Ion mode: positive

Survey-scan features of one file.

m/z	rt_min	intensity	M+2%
111.984	10.84	2.5e1	-
540.321	10.85	1.4e1	-
275.892	10.85	6.1e0	-
178.992	10.85	4.1e0	-
141.965	10.86	8.9e1	-
1016.582	10.87	2.9e1	-
154.000	10.87	6.1e0	-
186.966	10.87	5.5e1	-
100.508	10.87	4.8e1	-
111.522	10.87	3.5e1	-
130.970	10.88	4.6e1	-
113.023	10.89	1.8e1	-
100.960	10.91	6.1e0	-
139.989	10.92	4.4e1	-
140.989	10.92	2.2e1	-
336.266	10.92	1.8e1	-
128.955	10.93	5.7e1	-
144.986	10.93	9.1e0	-
110.019	10.93	5.6e1	-
317.203	10.94	1.3e1	-
101.506	10.94	6.1e0	-
182.983	10.95	3.4e1	-
103.962	10.95	6.1e0	-
270.904	10.95	5.1e0	-
139.992	10.97	4.9e1	-
127.974	10.97	6.8e0	-
143.010	10.97	6.4e0	-
101.963	10.97	5.4e0	-
135.110	10.97	5.1e0	-
169.984	10.98	1.7e1	-
241.895	10.99	4.2e1	-
101.068	10.99	1.9e1	-
187.595	10.99	6.1e0	-
112.523	11.00	1.3e1	-
101.501	11.00	5.1e0	-
129.958	11.00	4.1e0	-
101.003	11.01	5.1e0	-
117.962	11.02	1.3e1	-
335.133	11.02	1.0e1	-
337.281	11.03	1.7e1	-
144.987	11.03	1.6e1	-
110.519	11.03	1.0e1	-
313.921	11.03	6.9e0	-
698.434	11.03	4.1e0	-
368.175	11.04	1.5e1	-
176.960	11.04	9.3e0	-
114.026	11.04	4.1e0	-
107.086	11.04	3.0e0	-
130.971	11.04	4.2e1	-
100.008	11.05	1.1e1	-
186.965	11.06	6.8e1	-
199.983	11.08	5.1e0	-
139.992	11.09	5.9e1	-
115.965	11.09	3.7e1	-
138.986	11.09	8.1e0	-
141.967	11.11	8.5e1	-
157.000	11.11	8.1e0	-
149.929	11.11	3.5e0	-
113.018	11.12	1.9e1	-
156.975	11.12	1.4e1	-
430.881	11.12	9.1e0	-
500.281	11.13	4.7e1	-
100.507	11.13	3.9e1	-
473.232	11.15	5.1e0	-
337.277	11.15	1.1e2	-
460.325	11.15	7.1e0	-
110.019	11.16	5.0e1	-
130.967	11.16	3.6e1	-
111.523	11.16	3.1e1	-
412.207	11.16	2.7e1	-
617.223	11.16	8.5e0	-
137.961	11.16	5.1e0	-
500.268	11.17	4.7e1	-
288.632	11.19	2.1e1	-
113.026	11.20	1.3e1	-
158.965	11.21	9.8e1	-
141.965	11.21	6.7e1	-
140.995	11.21	2.3e1	-
117.959	11.21	1.4e1	-
184.080	11.21	1.1e1	-
130.970	11.22	3.3e1	-
113.006	11.22	1.1e1	-
101.006	11.22	7.1e0	-
102.093	11.22	6.1e0	-
412.218	11.24	3.3e1	-
557.172	11.24	7.1e0	-
114.071	11.25	8.6e0	-
337.282	11.26	8.7e1	-
241.888	11.26	2.5e1	-
335.255	11.26	7.1e1	-
101.072	11.27	2.0e1	-
563.167	11.27	1.8e1	-
309.204	11.27	7.4e0	-
115.965	11.28	2.4e1	-
100.509	11.29	4.6e1	-
561.176	11.29	4.1e1	-
143.967	11.29	3.0e1	-
158.964	11.30	9.6e1	-
522.811	11.30	8.1e0	-
115.969	11.31	3.2e1	-
113.013	11.31	2.5e1	-
617.249	11.31	1.9e1	-
110.514	11.31	7.1e0	-
337.271	11.31	8.7e1	-
558.167	11.31	5.4e1	-
600.171	11.32	2.1e1	-
501.279	11.32	1.4e1	-
702.318	11.34	8.1e0	-
111.980	11.35	1.9e1	-
480.304	11.36	6.4e1	-
461.170	11.37	1.2e1	-
149.026	11.37	7.1e0	-
488.237	11.38	2.3e1	-
696.395	11.38	1.2e1	-
110.518	11.38	8.1e0	-
542.330	11.39	1.0e2	-
480.298	11.39	6.2e1	-
568.228	11.39	3.4e1	-
547.340	11.39	2.3e1	-
337.164	11.39	1.6e1	-
505.257	11.40	1.1e2	-
165.984	11.41	1.6e1	-
240.107	11.42	3.9e1	-
125.972	11.42	8.1e0	-
407.180	11.42	6.1e0	-
523.292	11.42	1.1e2	-
576.232	11.42	1.8e1	-
112.511	11.42	1.1e1	-
528.237	11.43	3.8e1	-
482.327	11.43	3.0e1	-
112.520	11.43	1.9e1	-
570.239	11.43	1.1e1	-
337.276	11.44	5.7e1	-
452.242	11.44	5.1e1	-
110.019	11.44	5.0e1	-
128.957	11.44	4.5e1	-
130.972	11.44	3.7e1	-
126.969	11.44	9.8e0	-
139.022	11.44	8.2e0	-
635.202	11.45	1.0e2	-
275.208	11.45	4.4e1	-
357.258	11.45	1.4e1	-
307.193	11.45	8.1e0	-
702.342	11.46	9.7e0	-
497.312	11.47	8.6e1	-
335.267	11.47	6.9e1	-
637.206	11.47	3.9e1	-
101.067	11.47	1.2e1	-
263.233	11.47	1.1e1	-
532.345	11.48	1.1e2	-
240.101	11.48	1.0e1	-
633.205	11.48	7.7e1	-
261.225	11.48	7.0e1	-
701.365	11.49	3.1e1	-
697.417	11.49	5.5e0	-
632.192	11.50	5.3e1	-
535.200	11.51	1.2e1	-
521.898	11.51	8.1e0	-
286.626	11.51	7.1e0	-
139.992	11.52	4.9e1	-
635.205	11.53	8.3e1	-
101.507	11.53	1.1e1	-
241.898	11.53	2.9e1	-
574.238	11.53	2.3e1	-
100.008	11.53	8.1e0	-
523.288	11.54	1.0e2	-
113.968	11.54	6.4e1	-
113.015	11.54	2.2e1	-
165.990	11.54	1.8e1	-
543.782	11.54	8.1e0	-
581.287	11.55	2.7e1	-
113.964	11.56	5.4e1	-
568.235	11.56	4.8e1	-
576.249	11.57	2.2e1	-
137.964	11.57	9.1e0	-
149.033	11.57	6.1e0	-
625.202	11.57	4.1e0	-
101.072	11.58	1.8e1	-
410.195	11.58	1.1e1	-
607.224	11.58	9.1e0	-
124.968	11.58	8.9e0	-
182.982	11.59	3.6e1	-
575.245	11.59	1.9e1	-
139.996	11.59	5.0e1	-
561.256	11.59	4.0e1	-
569.208	11.59	3.3e1	-
354.275	11.60	7.3e1	-
337.275	11.60	4.6e1	-
357.267	11.60	1.4e1	-
101.011	11.60	8.1e0	-
580.295	11.61	6.2e1	-
164.008	11.61	6.1e0	-
469.233	11.62	6.3e1	-
546.362	11.62	4.7e1	-
574.246	11.62	1.5e1	-
542.320	11.63	5.9e1	-
539.297	11.63	3.1e1	-
112.525	11.63	1.7e1	-
114.078	11.64	8.1e0	-
289.625	11.64	5.1e0	-
528.260	11.64	1.8e1	-
490.258	11.64	1.6e1	-
1011.568	11.64	1.2e1	-
562.154	11.64	8.1e0	-
143.966	11.65	3.3e1	-
115.965	11.65	2.8e1	-
636.201	11.65	2.3e1	-
677.392	11.65	1.8e1	-
507.275	11.66	1.0e2	-
184.993	11.66	4.7e1	-
261.227	11.67	7.8e1	-
111.980	11.67	1.4e1	-
610.226	11.67	1.0e1	-
149.982	11.67	9.7e0	-
546.375	11.68	4.5e1	-
113.020	11.68	2.4e1	-
171.991	11.68	9.1e0	-
538.303	11.69	9.4e1	-
489.268	11.69	5.7e1	-
159.962	11.69	1.3e1	-
100.010	11.70	1.4e1	-
568.226	11.70	3.4e1	-
353.138	11.70	1.0e1	-
336.264	11.71	9.9e1	-
126.971	11.71	1.1e1	-
169.979	11.72	1.5e1	-
139.994	11.73	5.6e1	-
182.975	11.74	4.7e1	-
113.015	11.74	2.0e1	-
353.138	11.74	1.0e1	-
158.964	11.75	8.0e1	-
560.188	11.75	4.6e1	-
472.212	11.75	1.0e1	-
159.978	11.75	9.1e0	-
454.302	11.76	2.9e1	-
130.976	11.78	2.6e1	-
102.032	11.78	6.1e0	-
529.254	11.79	9.1e1	-
336.271	11.79	8.1e1	-
101.081	11.79	1.4e1	-
635.292	11.79	6.1e0	-
186.973	11.80	6.0e1	-
111.521	11.80	4.6e1	-
471.133	11.80	1.8e1	-
488.236	11.80	2.6e1	-
300.982	11.80	1.6e1	-
101.009	11.81	1.2e1	-
522.284	11.82	8.5e1	-
143.966	11.82	4.5e1	-
100.011	11.82	1.5e1	-
560.188	11.83	3.0e1	-
138.985	11.83	1.4e1	-
108.963	11.83	8.1e0	-
634.186	11.84	1.3e1	-
139.034	11.84	1.0e1	-
496.343	11.85	8.6e1	-
507.275	11.85	7.7e1	-
579.291	11.86	8.4e1	-
130.972	11.87	3.1e1	-
126.976	11.87	1.1e1	-
125.971	11.90	1.9e1	-
151.981	11.90	1.0e1	-
415.308	11.91	3.4e1	-
140.957	11.91	2.0e1	-
143.960	11.92	5.3e1	-
633.183	11.92	1.7e1	-
169.977	11.92	1.6e1	-
114.013	11.92	6.6e0	-
459.333	11.94	4.4e1	-
322.305	11.96	3.3e1	-
577.401	11.96	2.9e1	-
423.332	11.97	7.1e1	-
113.965	11.97	6.5e1	-
397.338	11.97	4.1e1	-
115.968	11.97	3.0e1	-
598.323	11.97	2.7e1	-
635.195	11.97	1.6e1	-
128.954	11.97	4.2e1	-
126.978	11.97	1.5e1	-
178.991	11.97	1.4e1	-
108.958	11.97	9.1e0	-
112.518	11.98	2.7e1	-
145.947	11.98	2.6e1	-
146.984	11.98	5.5e0	-
489.345	11.99	8.8e1	-
100.509	11.99	5.5e1	-
490.341	11.99	2.5e1	-
423.337	12.00	7.2e1	-
223.993	12.00	3.3e1	-
486.161	12.00	1.2e1	-
108.021	12.00	8.1e0	-
139.994	12.01	7.4e1	-
522.278	12.01	7.0e1	-
100.011	12.01	1.4e1	-
158.965	12.02	8.5e1	-
366.330	12.02	7.3e1	-
380.325	12.02	6.9e1	-
101.070	12.02	1.4e1	-
151.098	12.02	1.1e1	-
415.311	12.02	9.1e1	-
489.337	12.02	7.7e1	-
459.342	12.03	6.1e1	-
491.134	12.03	6.1e0	-
619.288	12.04	4.8e1	-
358.270	12.05	7.5e1	-
243.891	12.05	1.9e1	-
528.411	12.06	7.8e1	-
353.298	12.06	1.2e1	-
114.071	12.06	7.8e0	-
547.407	12.06	6.1e0	-
154.965	12.07	2.2e1	-
241.887	12.08	3.5e1	-
542.411	12.08	1.6e1	-
424.351	12.08	3.3e1	-
138.976	12.08	1.6e1	-
503.351	12.09	2.7e1	-
577.404	12.09	2.5e1	-
151.089	12.09	9.1e0	-
366.324	12.10	7.2e1	-
511.348	12.10	9.1e0	-
471.274	12.12	1.9e1	-
100.506	12.13	4.6e1	-
703.422	12.13	1.7e1	-
542.427	12.13	1.4e1	-
371.277	12.13	9.2e1	-
433.236	12.13	8.4e1	-
111.520	12.13	4.9e1	-
154.979	12.13	4.4e1	-
436.275	12.13	2.9e1	-
143.979	12.14	3.1e1	-
518.329	12.15	7.1e1	-
459.338	12.15	5.2e1	-
352.312	12.15	5.0e1	-
115.968	12.16	3.7e1	-
489.146	12.16	2.4e1	-
158.969	12.17	7.6e1	-
165.987	12.18	2.9e1	-
137.966	12.18	1.4e1	-
602.156	12.18	1.0e1	-
480.314	12.19	4.9e1	-
349.298	12.19	4.7e1	-
113.013	12.19	2.7e1	-
114.971	12.19	1.3e1	-
327.251	12.20	6.7e1	-
140.955	12.20	2.9e1	-
130.967	12.20	2.2e1	-
126.972	12.20	1.4e1	-
455.307	12.21	9.9e1	-
488.353	12.21	2.5e1	-
493.148	12.21	4.1e0	-
256.911	12.22	1.5e1	-
155.980	12.22	1.0e1	-
478.330	12.23	1.1e1	-
186.977	12.24	5.1e1	-
158.967	12.24	6.5e1	-
128.952	12.24	3.9e1	-
449.293	12.25	3.4e1	-
532.364	12.27	1.9e1	-
100.011	12.28	2.1e1	-
182.973	12.29	6.7e1	-
223.993	12.29	3.2e1	-
149.954	12.29	1.0e1	-
115.969	12.30	5.2e1	-
165.987	12.30	3.9e1	-
101.004	12.30	4.1e0	-
137.989	12.32	1.2e1	-
243.882	12.33	2.2e1	-
140.961	12.34	2.2e1	-
277.209	12.35	1.5e1	-
223.996	12.35	3.7e1	-
243.893	12.35	2.5e1	-
145.952	12.35	2.2e1	-
101.511	12.35	1.2e1	-
305.286	12.35	9.1e0	-
102.510	12.35	6.1e0	-
523.363	12.36	1.1e2	-
154.973	12.36	5.3e1	-
115.965	12.36	4.2e1	-
313.904	12.37	1.0e1	-
109.525	12.37	8.1e0	-
100.967	12.39	6.1e0	-
117.961	12.40	1.5e1	-
182.969	12.41	6.5e1	-
283.229	12.41	1.3e1	-
561.356	12.41	1.0e1	-
561.445	12.41	9.1e0	-
114.069	12.41	8.1e0	-
100.507	12.42	6.0e1	-
110.018	12.42	5.5e1	-
473.344	12.43	1.7e1	-
184.986	12.44	5.6e1	-
433.247	12.44	3.8e1	-
112.962	12.44	1.5e1	-
113.964	12.45	5.8e1	-
114.017	12.45	9.5e0	-
147.978	12.45	5.3e0	-
149.959	12.46	1.0e1	-
140.956	12.46	2.2e1	-
349.284	12.46	1.0e1	-
101.011	12.46	7.3e0	-
